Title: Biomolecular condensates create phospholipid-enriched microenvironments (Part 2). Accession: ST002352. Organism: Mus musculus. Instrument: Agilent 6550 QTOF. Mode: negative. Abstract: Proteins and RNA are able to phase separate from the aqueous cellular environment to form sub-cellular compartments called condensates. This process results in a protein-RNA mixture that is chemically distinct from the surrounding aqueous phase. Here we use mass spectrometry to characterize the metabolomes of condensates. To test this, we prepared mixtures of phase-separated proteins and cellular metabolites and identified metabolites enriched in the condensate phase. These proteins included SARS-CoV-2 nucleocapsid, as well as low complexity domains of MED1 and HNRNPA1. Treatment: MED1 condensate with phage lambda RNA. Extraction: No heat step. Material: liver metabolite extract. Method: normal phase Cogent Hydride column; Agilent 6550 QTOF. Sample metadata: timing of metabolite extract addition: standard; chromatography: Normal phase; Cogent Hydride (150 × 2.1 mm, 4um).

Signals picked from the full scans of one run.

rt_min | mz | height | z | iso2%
26.35 | 744.853 | 3.8e4 | - | -
26.35 | 648.874 | 2.8e4 | - | -
26.35 | 550.897 | 2.7e4 | - | -
26.35 | 502.928 | 2.0e4 | - | -
26.35 | 61.017 | 1.9e4 | - | -
26.35 | 600.905 | 1.7e4 | - | -
26.35 | 336.972 | 1.3e4 | - | -
26.35 | 142.976 | 1.2e4 | - | -
26.35 | 796.859 | 1.1e4 | - | -
26.35 | 434.948 | 1.0e4 | - | -
26.35 | 894.836 | 8.4e3 | - | -
26.35 | 406.950 | 7.9e3 | - | -
26.35 | 504.926 | 7.2e3 | - | -
26.35 | 798.857 | 6.5e3 | - | -
26.35 | 700.881 | 5.6e3 | - | -
26.35 | 602.903 | 5.4e3 | - | -
26.36 | 404.951 | 3.7e4 | - | -
26.36 | 698.882 | 1.3e4 | - | -
26.40 | 42.002 | 2.7e4 | - | -
26.40 | 164.042 | 2.1e4 | - | -
26.40 | 848.864 | 5.6e3 | - | -
26.41 | 179.001 | 1.4e4 | - | -
26.41 | 164.986 | 1.1e4 | - | -
26.41 | 117.056 | 6.1e3 | - | -
26.41 | 810.908 | 5.9e3 | - | -
26.41 | 178.005 | 5.4e3 | - | -
26.43 | 103.024 | 2.1e4 | - | -
26.43 | 177.056 | 8.1e3 | - | -
26.43 | 118.036 | 6.5e3 | - | -
26.43 | 115.041 | 6.2e3 | - | -
26.43 | 832.890 | 5.0e3 | - | -
26.43 | 794.934 | 4.5e3 | - | -
26.43 | 405.954 | 4.5e3 | - | -
26.45 | 162.044 | 1.8e4 | - | -
26.45 | 147.031 | 1.5e4 | - | -
26.45 | 44.998 | 1.3e4 | - | -
26.46 | 368.996 | 1.3e4 | - | -
26.46 | 772.953 | 1.2e4 | - | -
26.46 | 486.956 | 6.1e3 | - | -
26.46 | 584.930 | 4.4e3 | - | -
26.48 | 734.998 | 1.7e4 | - | -
26.48 | 92.996 | 8.6e3 | - | -
26.48 | 774.951 | 5.4e3 | - | -
26.48 | 328.054 | 5.4e3 | - | -
26.48 | 381.014 | 5.2e3 | - | -
26.50 | 697.041 | 2.5e4 | 1 | -
26.50 | 368.000 | 1.1e4 | - | -
26.50 | 736.997 | 6.4e3 | - | -
26.50 | 72.993 | 6.4e3 | - | -
26.50 | 280.987 | 5.3e3 | - | -
26.51 | 330.044 | 3.0e4 | - | -
26.51 | 280.048 | 1.6e4 | - | -
26.51 | 215.042 | 1.4e4 | - | -
26.51 | 281.045 | 1.3e4 | - | -
26.51 | 343.056 | 1.0e4 | - | -
26.51 | 719.022 | 8.8e3 | - | -
26.51 | 286.041 | 8.4e3 | - | -
26.51 | 202.999 | 8.3e3 | - | -
26.53 | 388.980 | 1.0e4 | - | -
26.53 | 171.069 | 7.6e3 | - | -
26.53 | 188.039 | 7.1e3 | - | -
26.55 | 34.968 | 9.3e3 | - | -
26.55 | 206.051 | 7.2e3 | - | -
26.56 | 269.010 | 8.3e3 | - | -
26.56 | 699.040 | 7.3e3 | - | -
26.56 | 1027.087 | 7.1e3 | - | -
26.56 | 163.988 | 6.9e3 | - | -
26.56 | 107.017 | 6.9e3 | - | -
26.56 | 176.059 | 6.4e3 | - | -
26.58 | 235.042 | 2.5e4 | - | -
26.58 | 989.130 | 1.5e4 | - | -
26.58 | 225.003 | 7.5e3 | - | -
26.61 | 351.047 | 1.9e4 | - | -
26.61 | 153.015 | 1.2e4 | - | -
26.61 | 338.021 | 6.8e3 | - | -
26.61 | 343.006 | 6.7e3 | - | -
26.61 | 319.065 | 6.5e3 | - | -
26.63 | 115.921 | 7.4e3 | - | -
26.68 | 681.067 | 1.4e4 | - | -
26.68 | 290.035 | 9.7e3 | - | -
26.68 | 320.061 | 9.5e3 | - | -
26.68 | 152.019 | 8.4e3 | - | -
26.69 | 192.992 | 1.1e4 | - | -
26.69 | 358.996 | 7.6e3 | - | -
26.71 | 348.059 | 1.5e4 | - | -
26.71 | 323.004 | 1.1e4 | - | -
26.71 | 113.989 | 7.9e3 | - | -
26.73 | 351.022 | 2.5e4 | - | -
26.73 | 358.038 | 8.3e3 | - | -
26.74 | 333.038 | 1.2e4 | - | -
26.74 | 230.988 | 8.2e3 | - | -
26.76 | 980.016 | 1.6e4 | - | -
26.78 | 366.013 | 1.3e4 | - | -
26.78 | 661.085 | 1.0e4 | - | -
26.78 | 209.992 | 9.3e3 | - | -
26.79 | 355.028 | 1.7e4 | - | -
26.79 | 365.017 | 9.1e3 | - | -
26.81 | 259.002 | 9.2e3 | - | -
26.81 | 357.039 | 9.1e3 | - | -
26.81 | 201.024 | 8.1e3 | - | -
26.83 | 251.007 | 1.2e4 | - | -
26.84 | 190.038 | 9.0e3 | - | -
26.89 | 973.157 | 1.7e4 | - | -
26.89 | 234.026 | 1.7e4 | - | -
26.89 | 176.999 | 1.2e4 | - | -
26.91 | 44.998 | 8.6e3 | - | -
26.96 | 153.013 | 1.3e4 | - | -
26.96 | 308.999 | 1.0e4 | - | -
26.98 | 140.994 | 1.9e4 | - | -
26.99 | 332.042 | 2.0e4 | - | -
27.02 | 223.011 | 1.5e4 | - | -
27.04 | 139.998 | 1.1e4 | - | -
27.04 | 259.002 | 1.0e4 | - | -
27.06 | 212.981 | 1.1e4 | - | -
27.09 | 289.032 | 1.6e4 | - | -
27.09 | 192.992 | 1.0e4 | - | -
27.11 | 674.041 | 1.5e4 | - | -
27.11 | 161.021 | 1.2e4 | - | -
27.12 | 287.037 | 1.7e4 | - | -
27.12 | 189.020 | 1.2e4 | - | -
27.12 | 322.006 | 1.1e4 | - | -
27.17 | 172.030 | 1.2e4 | - | -
27.21 | 316.044 | 1.3e4 | - | -
27.21 | 290.033 | 1.1e4 | - | -
27.22 | 120.035 | 1.6e4 | - | -
27.22 | 952.178 | 1.4e4 | 1 | -
27.24 | 222.019 | 1.1e4 | - | -
27.29 | 254.995 | 1.2e4 | - | -
27.31 | 153.012 | 1.4e4 | - | -
27.36 | 294.984 | 1.2e4 | - | -
27.36 | 189.020 | 1.1e4 | - | -
27.39 | 235.043 | 2.5e4 | - | -
27.45 | 142.994 | 1.6e4 | - | -
27.45 | 279.049 | 1.3e4 | - | -
27.47 | 346.000 | 1.4e4 | - | -
27.49 | 353.034 | 1.4e4 | - | -
27.52 | 153.012 | 1.4e4 | - | -
27.57 | 289.273 | 1.4e4 | - | -
27.57 | 366.013 | 1.2e4 | - | -
27.60 | 391.008 | 1.3e4 | - | -
27.65 | 235.040 | 2.7e4 | - | -
27.69 | 231.051 | 1.6e4 | - | -
27.69 | 275.058 | 1.6e4 | - | -
27.69 | 276.994 | 1.6e4 | - | -
27.69 | 207.995 | 1.5e4 | - | -
27.70 | 281.045 | 1.2e4 | - | -
27.70 | 353.034 | 1.2e4 | - | -
27.75 | 339.019 | 1.6e4 | - | -
27.75 | 957.183 | 1.5e4 | - | -
27.79 | 607.148 | 1.4e4 | - | -
27.82 | 226.995 | 1.7e4 | - | -
27.85 | 223.011 | 1.4e4 | - | -
27.87 | 289.273 | 1.5e4 | - | -
27.97 | 295.012 | 1.6e4 | - | -
28.08 | 289.271 | 1.7e4 | - | -
28.12 | 117.020 | 1.9e4 | - | -
28.15 | 289.268 | 1.7e4 | - | -
28.27 | 132.014 | 1.9e4 | - | -
28.27 | 289.274 | 1.8e4 | - | -
28.28 | 226.995 | 1.5e4 | - | -
28.35 | 627.137 | 1.7e4 | - | -
28.35 | 407.091 | 1.6e4 | - | -
28.41 | 275.058 | 1.5e4 | - | -
28.58 | 42.002 | 1.8e4 | - | -
28.83 | 42.002 | 1.8e4 | - | -
